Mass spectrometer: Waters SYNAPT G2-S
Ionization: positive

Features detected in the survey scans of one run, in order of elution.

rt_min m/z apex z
0.37 231.252 1.4e3 -
0.55 180.113 1.8e3 -
0.60 133.102 1.9e3 -
0.70 788.480 3.8e3 -
0.70 505.313 2.5e3 -
0.70 527.326 1.7e3 -
0.75 214.919 1.6e3 -
0.86 1024.621 8.1e3 -
0.86 876.532 2.1e3 -
0.91 936.568 7.0e3 -
0.91 200.008 1.6e3 -
0.96 327.079 1.6e3 -
1.14 727.454 3.1e3 -
1.14 722.503 2.0e3 -
1.14 416.254 1.6e3 -
1.14 238.087 1.6e3 -
1.14 94.066 1.5e3 -
1.19 600.469 1.7e3 -
1.19 264.132 1.6e3 -
1.19 406.270 1.4e3 -
1.24 355.283 2.2e3 -
1.24 460.280 1.6e3 -
1.24 690.996 1.5e3 -
1.29 960.596 1.5e3 -
1.34 733.453 2.1e3 -
1.34 405.262 1.6e3 -
1.39 392.749 1.7e3 -
1.39 252.170 1.6e3 -
1.39 328.204 1.6e3 -
1.44 793.491 1.6e3 -
1.44 353.267 1.6e3 -
1.44 333.148 1.5e3 -
1.62 175.148 1.8e3 -
1.62 646.969 1.8e3 -
1.62 433.284 1.7e3 -
1.62 471.331 1.5e3 -
1.67 503.330 2.1e3 -
1.67 183.133 1.6e3 -
1.67 265.253 1.6e3 -
1.67 253.143 1.6e3 -
1.72 634.425 1.6e3 -
1.72 166.123 1.5e3 -
1.87 238.087 1.7e3 -
1.87 689.928 1.6e3 -
1.92 352.254 1.8e3 -
1.92 618.388 1.6e3 -
2.05 822.072 2.0e3 -
2.10 965.718 1.7e3 -
2.15 690.997 1.8e3 -
2.20 677.944 2.0e3 2
2.20 570.914 2.0e3 -
2.20 489.358 1.7e3 -
2.25 503.329 2.5e3 -
2.25 175.148 1.9e3 -
2.25 180.114 1.8e3 -
2.25 1097.797 1.8e3 -
2.35 525.325 1.9e3 -
2.40 455.337 2.0e3 -
2.40 526.888 2.0e3 -
2.40 343.297 1.8e3 -
2.48 540.447 2.1e3 -
2.48 1084.656 2.0e3 -
2.53 133.102 2.1e3 -
2.58 1185.850 1.8e3 -
2.68 646.970 1.9e3 -
2.74 1053.770 1.9e3 -
2.79 400.382 1.9e3 -
2.84 352.254 1.9e3 -
2.89 668.983 2.4e3 -
2.89 607.444 2.3e3 -
2.89 634.424 2.1e3 -
2.89 965.718 2.0e3 -
2.97 519.382 2.9e3 -
2.97 325.272 2.3e3 -
2.97 414.232 2.1e3 -
3.02 358.981 1.9e3 -
3.07 549.340 2.0e3 -
3.22 680.410 2.2e3 -
3.55 504.874 3.3e3 -
3.60 858.101 4.3e3 -
3.60 879.613 3.2e3 -
3.60 595.873 2.9e3 -
3.60 622.443 2.8e3 -
3.60 578.416 2.7e3 -
3.65 800.060 4.7e3 -
3.65 672.982 4.0e3 -
3.65 504.365 3.5e3 -
3.65 668.983 3.3e3 -
3.65 639.946 3.1e3 -
3.65 700.557 3.0e3 -
3.70 836.589 3.9e3 -
3.70 771.052 3.8e3 -
3.70 821.573 3.8e3 2
3.70 793.065 3.0e3 -
3.70 656.530 2.7e3 -
3.70 365.162 2.5e3 -
3.75 749.038 5.3e3 -
3.75 735.987 5.1e3 2
3.75 534.053 3.8e3 -
3.75 617.933 3.5e3 -
3.75 194.119 3.3e3 -
3.75 400.381 2.9e3 -
3.75 546.397 2.8e3 -
3.75 665.463 2.7e3 -
3.75 705.508 2.7e3 -
3.75 584.474 2.5e3 -
3.80 455.338 4.4e3 -
3.80 491.374 3.5e3 -
3.80 526.887 3.1e3 -
3.80 683.973 3.1e3 -
3.80 965.718 3.1e3 -
3.80 540.447 3.0e3 -
3.80 1185.848 2.9e3 -
3.80 592.926 2.9e3 -
3.80 338.232 2.5e3 -
3.85 519.388 5.5e3 -
3.85 673.484 3.7e3 -
3.85 1097.797 3.2e3 -
3.85 1189.783 3.0e3 -
3.85 921.691 2.9e3 -
3.85 705.985 2.7e3 -
3.85 624.958 2.7e3 -
3.85 713.010 2.6e3 -
3.93 483.373 6.2e3 2
3.93 558.416 4.7e3 -
3.93 603.909 4.5e3 2
3.93 519.042 4.4e3 3
3.93 563.069 4.0e3 3
3.93 548.728 4.0e3 -
3.93 427.283 3.5e3 -
3.93 548.901 3.2e3 -
3.93 694.995 3.2e3 -
3.93 441.325 2.7e3 -
3.93 969.653 2.5e3 -
3.98 594.947 4.2e3 -
3.98 744.583 4.0e3 -
3.98 581.895 3.7e3 -
3.98 1082.804 3.4e3 -
3.98 1126.831 3.4e3 -
3.98 475.365 3.2e3 -
3.98 661.959 3.2e3 -
3.98 1053.770 3.0e3 -
3.98 1009.744 2.8e3 -
3.98 1101.729 2.7e3 -
3.98 591.364 2.5e3 -
4.03 857.600 4.9e3 -
4.03 629.458 4.4e3 -
4.03 651.469 4.4e3 -
4.03 626.423 4.2e3 -
4.03 778.548 4.1e3 -
4.03 758.000 3.5e3 2
4.03 1038.777 3.5e3 -
4.03 994.751 3.1e3 -
4.03 780.013 2.8e3 2
4.03 1057.704 2.6e3 -
4.03 352.254 2.6e3 -
4.03 506.393 2.6e3 -
4.08 1170.856 3.5e3 -
4.08 1141.823 3.3e3 -
4.08 695.497 3.3e3 -
4.08 572.933 3.3e3 -
4.08 394.303 3.1e3 -
4.08 680.412 2.8e3 -
4.08 414.232 2.6e3 -
4.13 563.416 6.1e3 -
4.13 533.717 5.1e3 -
4.13 528.406 4.3e3 -
4.13 662.461 3.0e3 -
4.13 325.272 2.9e3 -
4.18 415.272 5.8e3 -
4.18 474.864 5.3e3 -
4.18 773.618 4.7e3 -
4.18 650.969 4.6e3 -
4.18 513.368 3.5e3 -
4.18 706.486 2.9e3 -
4.18 577.745 2.9e3 -
4.18 570.913 2.9e3 -
4.23 503.329 4.2e3 -
4.23 513.889 3.9e3 -
4.23 534.388 3.3e3 -
4.23 385.235 3.3e3 -
4.23 577.869 3.0e3 -
4.28 452.851 3.2e3 -
4.28 1145.757 2.8e3 -
4.28 1101.736 2.6e3 -
4.33 505.892 7.0e3 -
4.33 392.290 2.6e3 -
4.41 950.725 2.7e3 -
4.46 293.175 3.0e3 -
4.46 339.289 2.6e3 -
4.46 636.385 2.5e3 -
4.51 667.917 2.7e3 -
4.51 150.027 2.6e3 -
4.56 420.318 3.9e3 -
4.61 552.484 2.7e3 -
4.66 276.170 3.2e3 -
4.66 310.236 2.8e3 -
4.66 441.327 2.6e3 -
4.72 729.592 3.8e3 -
4.72 596.510 3.5e3 -
